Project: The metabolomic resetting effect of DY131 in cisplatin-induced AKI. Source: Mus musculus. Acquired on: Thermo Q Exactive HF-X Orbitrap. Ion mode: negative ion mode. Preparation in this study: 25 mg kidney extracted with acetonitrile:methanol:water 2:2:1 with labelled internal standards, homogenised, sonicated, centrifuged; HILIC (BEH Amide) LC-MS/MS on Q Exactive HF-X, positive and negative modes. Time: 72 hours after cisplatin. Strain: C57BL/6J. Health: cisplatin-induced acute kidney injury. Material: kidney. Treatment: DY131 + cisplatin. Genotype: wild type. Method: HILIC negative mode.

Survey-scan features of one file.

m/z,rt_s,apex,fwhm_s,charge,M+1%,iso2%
295.227,462,1.2e4,11,-,-,-
213.027,463,1.0e5,4,-,-,-
613.139,463,6.6e4,4,-,-,-
196.001,463,4.5e4,8,-,-,-
256.045,463,3.4e4,4,-,-,-
266.088,463,3.2e4,4,-,-,-
240.870,463,1.9e4,11,-,-,-
241.216,463,1.4e4,7,-,-,-
162.892,463,1.2e4,8,-,-,-
446.071,464,2.3e5,4,-,-,-
487.099,464,2.3e5,4,-,-,-
484.026,464,1.4e5,4,-,-,-
547.120,464,1.3e5,4,-,-,-
464.080,464,8.4e4,4,-,-,-
330.996,464,2.9e4,14,-,-,-
603.073,464,2.9e4,7,-,-,-
360.083,464,2.6e4,6,-,-,-
92.024,464,1.9e4,20,-,-,-
226.011,465,1.2e5,12,-,-,-
288.949,465,8.6e4,14,-,-,-
520.118,465,8.3e4,4,-,-,-
226.995,465,7.4e4,14,-,-,-
367.027,465,5.4e4,8,-,-,-
310.854,465,3.4e4,14,-,-,-
287.953,465,2.7e4,11,-,-,-
282.251,465,2.4e4,6,-,-,-
314.857,465,2.2e4,8,-,-,-
621.083,466,8.5e4,5,-,-,-
312.855,466,4.9e4,15,-,-,-
243.038,466,4.7e4,7,-,-,-
135.029,466,3.5e4,6,-,-,-
309.856,466,3.4e4,15,-,-,-
210.971,466,3.3e4,4,-,-,-
306.856,466,3.2e4,14,-,-,-
100.003,466,2.7e4,15,-,-,-
378.026,466,2.5e4,4,-,-,-
177.003,466,2.2e4,6,-,-,-
186.113,466,1.7e4,9,-,-,-
398.015,467,1.4e5,7,-,-,-
244.022,467,9.9e4,9,-,-,-
452.036,467,3.2e4,5,-,-,-
250.144,467,2.5e4,16,-,-,-
86.024,467,2.1e4,13,-,-,-
269.211,467,1.9e4,13,-,-,-
439.016,467,1.6e4,8,-,-,-
192.066,467,1.3e4,8,-,-,-
659.057,468,6.9e4,4,-,-,-
369.022,468,5.9e4,6,-,-,-
270.002,468,4.7e4,5,-,-,-
386.013,468,3.6e4,4,-,-,-
380.999,468,2.7e4,5,-,-,-
376.978,468,2.1e4,7,-,-,-
140.034,468,2.0e4,8,-,-,-
455.046,469,4.8e4,8,-,-,-
293.176,469,1.9e4,15,-,-,-
378.995,470,7.8e4,4,-,-,-
308.854,470,2.1e4,14,-,-,-
260.041,470,1.8e4,4,-,-,-
195.050,470,1.7e4,8,-,-,-
338.039,471,1.2e5,6,-,-,-
199.001,471,9.3e4,7,-,-,-
194.905,471,5.7e4,6,-,-,-
135.044,471,3.7e4,9,-,-,-
497.022,471,3.5e4,6,-,-,-
233.154,471,1.6e4,5,-,-,-
311.001,472,1.5e5,4,-,-,-
289.067,472,1.5e5,4,-,-,-
384.033,472,6.2e4,4,-,-,-
231.027,472,3.4e4,10,-,-,-
266.958,473,1.5e5,7,-,-,-
168.990,473,1.2e5,8,-,-,-
159.065,473,3.0e4,26,-,-,-
225.149,473,1.8e4,12,-,-,-
236.947,474,9.9e4,9,-,-,-
181.985,474,1.9e4,12,-,-,-
196.894,475,2.3e5,10,-,-,-
661.074,475,1.1e5,6,-,-,-
334.880,475,8.5e4,9,-,-,-
512.822,475,6.8e4,6,-,-,-
271.999,475,6.7e4,6,-,-,-
406.050,475,6.0e4,4,-,-,-
445.016,475,3.6e4,7,-,-,-
160.910,475,2.4e4,25,-,-,-
414.846,476,1.8e5,8,-,-,-
314.905,476,7.4e4,9,-,-,-
95.951,476,6.0e4,47,-,-,-
412.882,476,3.7e4,8,-,-,-
436.827,476,3.6e4,6,-,-,-
446.071,476,3.4e4,4,-,-,-
292.922,477,1.7e5,9,-,-,-
190.035,477,1.1e5,4,-,-,-
189.003,477,7.4e4,5,-,-,-
158.924,477,5.7e4,8,-,-,-
278.949,477,5.2e4,8,-,-,-
268.982,477,4.5e4,5,-,-,-
259.022,478,1.7e5,10,-,-,-
294.962,478,1.2e5,6,-,-,-
234.941,479,1.0e5,5,-,-,-
303.130,479,4.3e4,5,-,-,-
254.913,480,9.7e4,9,-,-,-
223.986,480,9.4e4,5,-,-,-
320.989,480,6.7e4,4,-,-,-
580.058,480,3.7e4,7,-,-,-
132.029,481,1.3e5,4,-,-,-
340.958,481,3.5e4,4,-,-,-
360.035,482,1.3e5,6,-,-,-
384.033,482,6.8e4,4,-,-,-
322.957,483,1.0e5,4,-,-,-
153.006,483,7.8e4,5,-,-,-
281.031,484,1.5e5,6,-,-,-
325.082,484,1.0e5,5,-,-,-
292.946,484,9.1e4,6,-,-,-
259.970,484,6.4e4,10,-,-,-
114.018,484,6.0e4,39,-,-,-
340.968,484,4.3e4,6,-,-,-
254.900,485,2.4e5,6,-,-,-
224.980,485,7.1e4,4,-,-,-
244.969,485,6.4e4,6,-,-,-
289.033,485,5.3e4,4,-,-,-
219.977,485,5.1e4,8,-,-,-
80.962,485,3.1e4,16,-,-,-
370.924,486,6.3e4,6,-,-,-
217.988,486,5.0e4,7,-,-,-
222.014,486,3.9e4,7,-,-,-
326.988,486,3.8e4,15,-,-,-
177.039,486,2.8e4,12,-,-,-
232.952,487,1.6e5,12,-,-,-
233.957,487,1.6e5,5,-,-,-
211.000,487,1.4e5,6,-,-,-
337.055,487,7.3e4,5,-,-,-
157.122,487,6.0e4,7,-,-,-
214.941,487,5.3e4,12,-,-,-
357.947,487,3.3e4,11,-,-,-
442.017,487,2.4e4,7,-,-,-
303.130,488,1.6e5,4,-,-,-
312.918,488,8.5e4,7,-,-,-
288.120,488,6.6e4,4,-,-,-
145.049,488,3.2e4,50,-,-,-
280.236,488,2.7e4,12,-,-,-
152.985,488,2.5e4,6,-,-,-
644.145,489,4.5e4,5,-,-,-
290.098,489,1.1e5,3,-,-,-
462.065,490,2.1e5,5,-,-,-
263.967,490,2.5e4,6,-,-,-
412.882,490,1.2e4,6,-,-,-
306.962,491,9.4e4,7,-,-,-
577.010,491,7.7e4,4,-,-,-
337.008,491,4.2e4,3,-,-,-
324.973,491,2.6e4,9,-,-,-
79.956,491,2.4e4,31,-,-,-
414.846,491,2.3e4,7,-,-,-
278.949,491,1.5e4,6,-,-,-
350.951,492,1.7e5,4,-,-,-
98.955,492,1.1e5,41,-,-,-
292.994,492,5.6e4,6,-,-,-
402.995,492,4.7e4,6,-,-,-
209.030,492,3.7e4,43,-,-,-
439.018,492,3.4e4,19,-,-,-
218.946,493,1.5e5,7,-,-,-
441.031,493,1.2e5,7,-,-,-
423.022,493,5.6e4,6,-,-,-
159.101,493,1.9e4,7,-,-,-
199.169,493,1.5e4,7,-,-,-
300.048,493,1.5e4,4,-,-,-
368.059,494,9.3e4,6,-,-,-
436.004,494,1.5e4,5,-,-,-
398.053,495,7.5e4,4,-,-,-
380.014,495,4.2e4,6,-,-,-
274.140,495,3.6e4,6,-,-,-
289.948,495,2.0e4,7,-,-,-
207.050,495,1.0e4,8,-,-,-
173.081,496,2.7e4,11,-,-,-
427.539,496,2.2e4,4,-,-,-
280.035,497,1.6e5,9,-,-,-
400.028,497,1.2e5,4,-,-,-
122.984,497,8.1e4,8,-,-,-
475.060,497,4.6e4,4,-,-,-
396.994,497,4.6e4,5,-,-,-
415.990,497,2.8e4,11,-,-,-
323.078,498,2.3e4,5,-,-,-
659.054,498,1.5e4,6,-,-,-
189.003,499,4.1e4,6,-,-,-
361.018,499,3.6e4,5,-,-,-
240.975,499,3.3e4,6,-,-,-
378.012,499,2.5e4,7,-,-,-
336.061,500,5.9e4,5,-,-,-
317.182,500,2.3e4,6,-,-,-
259.022,501,1.5e5,7,-,-,-
270.002,501,1.6e4,7,-,-,-
217.943,502,1.3e5,4,-,-,-
160.039,502,1.7e4,23,-,-,-
475.989,502,1.6e4,9,-,-,-
376.030,502,2.4e5,5,-,-,-
184.985,502,1.1e5,7,-,-,-
460.049,502,5.5e4,4,-,-,-
314.880,502,1.8e4,6,-,-,-
406.542,503,6.6e4,5,2,38,-
269.212,503,1.2e4,7,-,-,-
370.967,504,8.2e4,4,-,-,-
302.146,505,3.1e4,4,-,-,-
85.003,506,5.0e4,30,-,-,-
264.951,506,4.2e4,4,-,-,-
398.013,507,3.0e4,7,-,-,-
576.026,507,2.8e4,5,-,-,-
226.995,507,2.6e4,12,-,-,-
442.052,507,1.9e4,4,-,-,-
153.029,507,1.5e4,9,-,-,-
295.227,507,1.2e4,10,-,-,-
458.012,507,1.2e4,4,-,-,-
259.022,508,1.6e5,3,-,-,-
547.999,508,7.2e4,4,-,-,-
408.957,508,4.3e4,5,-,-,-
505.989,508,2.3e4,5,-,-,-
312.918,509,5.9e4,6,-,-,-
240.975,509,2.3e4,7,-,-,-
212.980,510,1.9e4,16,-,-,-
163.024,510,1.3e4,10,-,-,-
414.846,510,8.4e3,8,-,-,-
353.002,511,1.3e5,4,-,-,-
258.985,511,1.3e5,4,-,-,-
274.140,511,2.9e4,4,-,-,-
377.014,512,9.6e4,4,-,-,-
241.059,513,2.4e4,22,-,-,-
462.066,514,4.3e4,4,-,-,-
323.029,514,1.2e4,6,-,-,-
476.044,515,1.2e5,4,-,-,-
410.083,515,1.7e4,5,-,-,-
414.008,517,1.5e5,3,-,-,-
392.073,517,7.8e4,5,-,-,-
563.993,517,5.1e4,4,-,-,-
426.022,517,3.8e4,9,-,-,-
134.893,517,2.7e4,18,-,-,-
197.894,517,2.3e4,24,-,-,-
282.252,517,1.6e4,17,-,-,-
227.201,517,1.4e4,7,-,-,-
325.992,518,4.4e4,4,-,-,-
293.176,518,2.1e4,15,-,-,-
280.236,518,2.0e4,10,-,-,-
227.004,518,1.6e4,9,-,-,-
269.212,518,1.5e4,23,-,-,-
414.846,519,1.3e4,9,-,-,-
308.855,520,1.5e4,7,-,-,-
160.039,520,1.5e4,21,-,-,-
207.050,521,1.3e4,12,-,-,-
233.154,522,1.9e4,41,-,-,-
269.942,522,1.9e4,21,-,-,-
311.855,522,1.8e4,15,-,-,-
196.894,523,2.1e5,26,-,-,-
186.964,523,9.9e4,40,-,-,-
429.018,523,4.4e4,8,-,-,-
348.916,523,1.4e4,11,-,-,-
394.846,523,1.2e4,19,-,-,-
236.902,524,6.7e4,28,-,-,-
336.887,524,3.0e4,35,-,-,-
292.923,524,2.2e4,10,-,-,-
254.913,525,1.6e5,44,-,-,-
210.972,525,5.2e4,52,-,-,-
146.023,525,3.4e4,22,-,-,-
334.879,525,3.3e4,33,-,-,-
164.070,525,1.9e4,14,-,-,-
209.975,525,1.6e4,12,-,-,-
314.880,526,6.1e4,43,-,-,-
159.065,526,3.4e4,64,-,-,-
104.042,526,1.6e4,7,-,-,-
90.026,527,7.7e4,231,-,-,-
330.000,528,1.9e4,35,-,-,-
76.969,528,1.3e4,12,-,-,-
430.002,529,1.5e5,3,-,-,-
270.938,529,5.5e4,44,-,-,-
160.910,529,2.1e4,13,-,-,-
352.849,529,1.9e4,12,-,-,-
182.996,529,1.9e4,32,-,-,-
203.022,529,1.5e4,36,-,-,-
228.920,533,1.5e5,37,-,-,-
146.045,534,2.9e4,8,-,-,-
276.895,534,2.6e4,22,-,-,-
374.847,534,2.0e4,11,-,-,-
108.044,534,1.3e4,8,-,-,-
118.040,535,3.3e4,91,-,-,-
356.861,535,2.4e4,17,-,-,-
396.854,536,1.0e4,24,-,-,-
181.946,537,1.2e4,12,-,-,-
290.946,538,2.1e4,48,-,-,-
186.112,539,1.5e4,24,-,-,-
176.034,539,4.1e4,90,-,-,-
233.154,539,2.2e4,35,-,-,-
160.039,539,1.5e4,22,-,-,-
80.916,539,1.4e4,8,-,-,-
240.870,539,1.4e4,10,-,-,-
199.133,539,1.3e4,9,-,-,-
183.102,539,1.3e4,10,-,-,-
330.996,540,6.1e4,43,-,-,-
185.081,540,2.9e4,91,-,-,-
169.086,540,1.3e4,6,-,-,-
190.017,541,2.7e4,73,-,-,-
326.187,541,1.7e4,8,-,-,-
365.930,541,1.4e4,6,-,-,-
287.953,543,7.6e4,79,-,-,-
289.949,543,3.4e4,50,-,-,-
75.007,544,1.2e5,231,-,-,-
366.926,545,4.7e4,58,-,-,-
205.034,545,2.7e4,75,-,-,-
374.847,545,1.7e4,10,-,-,-
296.869,546,2.0e4,46,-,-,-
90.991,546,1.9e4,9,-,-,-
171.909,546,1.6e4,9,-,-,-
117.927,547,2.5e4,13,-,-,-
108.044,547,1.5e4,13,-,-,-
112.998,548,8.6e4,164,-,-,-
348.902,548,1.7e4,16,-,-,-
104.042,549,1.7e4,15,-,-,-
225.149,549,1.6e4,17,-,-,-
273.882,549,1.6e4,12,-,-,-
390.868,549,1.5e4,19,-,-,-
238.869,549,1.1e4,10,-,-,-
110.024,550,6.5e4,248,-,-,-
274.872,550,5.6e4,29,-,-,-
76.969,550,1.6e4,7,-,-,-
169.086,551,1.2e4,6,-,-,-
368.059,551,8.0e3,9,-,-,-
310.855,552,3.8e4,51,-,-,-
309.856,552,3.2e4,38,-,-,-
294.880,552,2.0e4,42,-,-,-
164.034,553,2.8e4,22,-,-,-
126.902,554,2.3e4,22,-,-,-
339.199,554,1.6e4,22,-,-,-
134.893,555,3.3e4,43,-,-,-
311.856,555,2.2e4,52,-,-,-
236.105,556,1.3e4,9,-,-,-
306.856,557,3.3e4,39,-,-,-
253.923,557,2.8e4,46,-,-,-
372.970,557,2.6e4,30,-,-,-
167.982,558,1.4e4,13,-,-,-
168.980,558,1.3e4,12,-,-,-
76.969,558,1.0e4,6,-,-,-
246.950,558,3.9e4,39,-,-,-
181.049,558,1.4e4,8,-,-,-
199.133,558,1.4e4,43,-,-,-
149.008,559,1.6e4,23,-,-,-
249.153,559,1.4e4,8,-,-,-
123.055,560,2.4e4,12,-,-,-
390.833,560,1.4e4,7,-,-,-
177.039,561,3.1e4,67,-,-,-
91.029,561,2.3e4,35,-,-,-
125.034,562,2.9e4,37,-,-,-
104.042,562,1.4e4,13,-,-,-
172.097,563,2.4e4,48,-,-,-
127.896,563,1.5e4,10,-,-,-
372.857,563,1.1e4,11,-,-,-
106.040,564,1.3e4,6,-,-,-
143.070,565,6.4e4,202,-,-,-
102.018,565,3.1e4,112,-,-,-
159.102,566,3.3e4,6,-,-,-
283.130,566,1.3e4,11,-,-,-
258.949,568,2.7e4,61,-,-,-
160.910,568,2.2e4,49,-,-,-
173.081,569,3.2e4,56,-,-,-
306.171,569,1.3e4,16,-,-,-
330.901,570,5.4e4,32,-,-,-
347.039,570,1.8e4,13,-,-,-
104.034,570,1.3e4,10,-,-,-
182.996,571,1.2e4,8,-,-,-
112.050,572,8.3e4,5,-,-,-
154.061,572,2.3e4,18,-,-,-
305.000,572,2.1e4,27,-,-,-
186.112,572,1.6e4,11,-,-,-
132.029,573,3.1e4,84,-,-,-
203.022,573,1.3e4,20,-,-,-
238.870,574,1.3e4,10,-,-,-
183.004,574,1.1e4,12,-,-,-
233.154,575,1.7e4,14,-,-,-
170.081,575,1.7e4,6,-,-,-
244.960,575,1.5e4,8,-,-,-
276.941,575,1.3e4,7,-,-,-
163.024,577,2.0e4,71,-,-,-
346.056,577,1.5e4,6,-,-,-
135.944,578,1.6e5,10,-,-,-
192.022,578,6.9e4,53,-,-,-
232.978,578,4.0e4,8,-,-,-
308.855,578,2.1e4,22,-,-,-
145.049,579,3.7e4,49,-,-,-
274.989,580,3.0e4,41,-,-,-
310.174,580,1.5e4,9,-,-,-
106.040,580,1.1e4,13,-,-,-
108.044,581,1.5e4,25,-,-,-
125.034,582,2.1e4,9,-,-,-
112.039,583,8.0e4,18,-,-,-
182.996,583,1.3e4,10,-,-,-
149.023,583,1.2e4,5,-,-,-
253.217,583,9.7e3,8,-,-,-
244.960,583,2.0e4,38,-,-,-
314.857,583,1.8e4,11,-,-,-
186.113,583,1.5e4,6,-,-,-
181.071,583,1.1e4,10,-,-,-
276.894,584,1.5e4,17,-,-,-
247.989,585,3.2e4,24,-,-,-
299.006,585,1.4e4,15,-,-,-
294.993,586,3.1e4,40,-,-,-
169.086,586,1.3e4,23,-,-,-
262.953,587,1.2e5,48,-,-,-
